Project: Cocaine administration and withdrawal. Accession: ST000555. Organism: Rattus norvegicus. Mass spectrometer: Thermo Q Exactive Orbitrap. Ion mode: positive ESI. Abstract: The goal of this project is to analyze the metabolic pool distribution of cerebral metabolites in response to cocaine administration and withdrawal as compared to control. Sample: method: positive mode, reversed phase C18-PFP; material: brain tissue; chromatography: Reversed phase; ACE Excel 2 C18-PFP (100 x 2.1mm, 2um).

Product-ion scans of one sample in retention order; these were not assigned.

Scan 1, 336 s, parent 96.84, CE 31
55.15[651]; 68.15[292]; 69.01[999]; 79.13[578]; 97.16[380]

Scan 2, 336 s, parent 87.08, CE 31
55.09[999]; 57.14[88]; 69.10[565]; 87.27[28]

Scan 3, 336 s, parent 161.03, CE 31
117.14[60]; 128.98[999]; 142.09[28]; 143.06[78]

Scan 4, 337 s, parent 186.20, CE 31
85.16[30]; 109.47[56]; 110.17[999]; 111.03[99]; 115.15[38]; 123.12[247]; 125.02[61]; 126.18[164]; 127.11[36]; 129.15[37]; 138.47[33]; 139.17[148]; 140.07[98]; 141.04[88]; 143.12[112]; 145.14[38]; 150.17[48]; 151.17[180]; 153.04[504]; 154.03[172]; 155.12[72]; 157.19[108]; 158.12[31]; 159.19[42]; 167.06[648]; 168.29[536]; 169.05[996]; 170.16[44]

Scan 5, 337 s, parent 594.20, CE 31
215.81[33]; 216.69[131]; 288.36[130]; 288.99[636]; 309.46[21]; 360.09[50]; 361.01[195]; 432.83[252]; 504.21[30]; 504.97[143]; 560.40[115]; 561.47[137]; 562.45[89]; 576.22[136]; 577.00[999]

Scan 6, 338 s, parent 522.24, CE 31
177.15[90]; 184.11[71]; 216.86[137]; 250.61[88]; 267.28[60]; 288.30[110]; 289.04[492]; 293.32[172]; 360.88[254]; 389.49[63]; 391.31[71]; 393.29[82]; 433.30[173]; 447.35[76]; 461.14[161]; 462.03[83]; 463.06[91]; 475.15[69]; 477.80[66]; 478.95[59]; 485.54[72]; 489.29[428]; 490.39[92]; 491.46[97]; 493.34[76]; 503.41[598]; 504.47[606]; 505.22[999]

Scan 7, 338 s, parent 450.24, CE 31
144.96[186]; 216.22[64]; 216.93[96]; 288.24[43]; 288.99[338]; 361.13[53]; 389.27[20]; 403.23[98]; 417.15[91]; 418.22[33]; 419.39[22]; 431.47[59]; 432.97[999]; 438.34[21]

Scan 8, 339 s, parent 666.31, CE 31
215.67[21]; 216.72[136]; 288.33[93]; 288.95[672]; 358.93[37]; 360.29[68]; 360.94[238]; 369.36[23]; 417.40[23]; 431.22[237]; 432.09[26]; 432.85[318]; 477.44[21]; 485.30[24]; 504.07[26]; 504.92[216]; 575.59[23]; 576.82[184]; 609.30[31]; 619.38[25]; 621.56[29]; 633.33[42]; 634.52[26]; 635.64[47]; 639.35[22]; 648.22[104]; 649.15[999]

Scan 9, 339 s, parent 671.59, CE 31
220.88[84]; 261.45[94]; 303.27[999]; 322.49[176]; 353.14[69]; 360.45[71]; 367.11[168]; 369.40[134]; 370.45[149]; 371.20[115]; 372.27[66]; 435.55[115]; 524.35[67]; 584.44[77]; 600.13[100]; 600.78[90]; 602.58[102]; 607.42[76]; 608.35[116]; 612.04[102]; 616.66[116]; 621.57[186]; 624.12[132]; 627.63[102]; 638.89[319]; 652.44[133]; 653.20[738]; 671.44[93]

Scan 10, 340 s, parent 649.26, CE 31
279.16[88]; 293.41[69]; 299.28[81]; 348.85[63]; 373.39[59]; 377.17[61]; 387.26[105]; 412.59[58]; 503.53[58]; 534.20[75]; 557.96[72]; 570.61[69]; 586.48[104]; 587.96[166]; 589.15[265]; 602.42[59]; 603.61[104]; 604.51[98]; 615.44[89]; 616.40[77]; 617.44[136]; 618.68[113]; 629.62[223]; 630.91[125]; 631.65[101]; 632.86[90]; 640.51[72]; 647.58[999]

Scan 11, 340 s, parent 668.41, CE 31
216.07[26]; 216.83[70]; 217.81[23]; 288.34[47]; 289.01[393]; 289.94[269]; 360.38[32]; 361.00[124]; 361.92[146]; 431.79[57]; 432.87[134]; 433.99[166]; 504.72[60]; 505.37[87]; 506.04[128]; 576.85[43]; 577.98[120]; 649.22[100]; 650.05[999]; 650.96[35]

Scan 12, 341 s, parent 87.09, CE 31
55.07[999]; 57.19[103]; 69.06[578]
